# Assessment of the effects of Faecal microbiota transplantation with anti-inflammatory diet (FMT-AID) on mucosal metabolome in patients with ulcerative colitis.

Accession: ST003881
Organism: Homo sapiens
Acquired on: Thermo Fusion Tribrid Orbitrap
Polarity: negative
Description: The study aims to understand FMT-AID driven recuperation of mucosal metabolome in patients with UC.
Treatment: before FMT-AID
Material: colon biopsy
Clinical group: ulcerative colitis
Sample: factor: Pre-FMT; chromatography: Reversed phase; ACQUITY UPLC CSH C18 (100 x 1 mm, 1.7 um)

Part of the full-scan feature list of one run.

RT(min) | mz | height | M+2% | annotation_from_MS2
7.22 | 112.986 | 1.5e6 | - | C2F3O2-
7.28 | 241.120 | 6.0e5 | - | C11H17N2O4-
7.37 | 460.243 | 1.5e6 | 3 | C19H34N5O8-
7.42 | 131.071 | 5.5e5 | - |
7.45 | 194.046 | 1.2e6 | 1 | C9H9NO4 [M-H]-
7.45 | 144.046 | 3.7e5 | - | C9H6NO-
7.63 | 112.986 | 1.4e6 | - | C2F3O2-
7.65 | 91.004 | 1.7e6 | - |
7.77 | 165.019 | 3.9e5 | - |
7.83 | 190.929 | 8.7e5 | - |
7.86 | 219.031 | 1.8e6 | 3 |
7.89 | 724.327 | 6.7e5 | - |
7.89 | 183.066 | 5.1e5 | - |
7.92 | 449.205 | 2.7e6 | - | C21H29N4O7-
7.92 | 173.082 | 1.1e6 | - | Suberic acid, C8H14O4 [M-H]-
7.97 | 202.108 | 5.3e5 | - | C9H16NO4-
8.00 | 115.921 | 1.6e6 | - |
8.03 | 722.330 | 4.6e5 | - |
8.03 | 815.922 | 3.9e5 | - |
8.15 | 91.004 | 1.6e6 | - |
8.24 | 171.066 | 6.7e5 | - | C8H11O4-
8.24 | 343.140 | 3.3e5 | - | C16H23O8-
8.24 | 261.135 | 2.8e5 | - | C12H21O6-
8.30 | 655.368 | 2.8e5 | - |
8.41 | 116.928 | 2.3e6 | - |
8.41 | 115.921 | 2.1e6 | - |
8.44 | 193.051 | 3.3e5 | - |
8.47 | 187.098 | 3.4e6 | - | C9H15O4-
8.47 | 211.055 | 4.7e5 | 4 |
8.47 | 209.080 | 3.9e5 | - |
8.56 | 91.004 | 1.5e6 | - |
8.56 | 130.944 | 7.2e5 | - |
8.56 | 145.087 | 6.0e5 | - |
8.56 | 359.125 | 2.6e5 | - | C18H19N2O6-
8.59 | 116.928 | 2.3e6 | - |
8.59 | 115.921 | 2.3e6 | - |
8.62 | 677.342 | 4.5e5 | - |
8.67 | 190.928 | 9.9e5 | - |
8.67 | 146.938 | 5.3e5 | - |
8.67 | 180.900 | 3.0e5 | - |
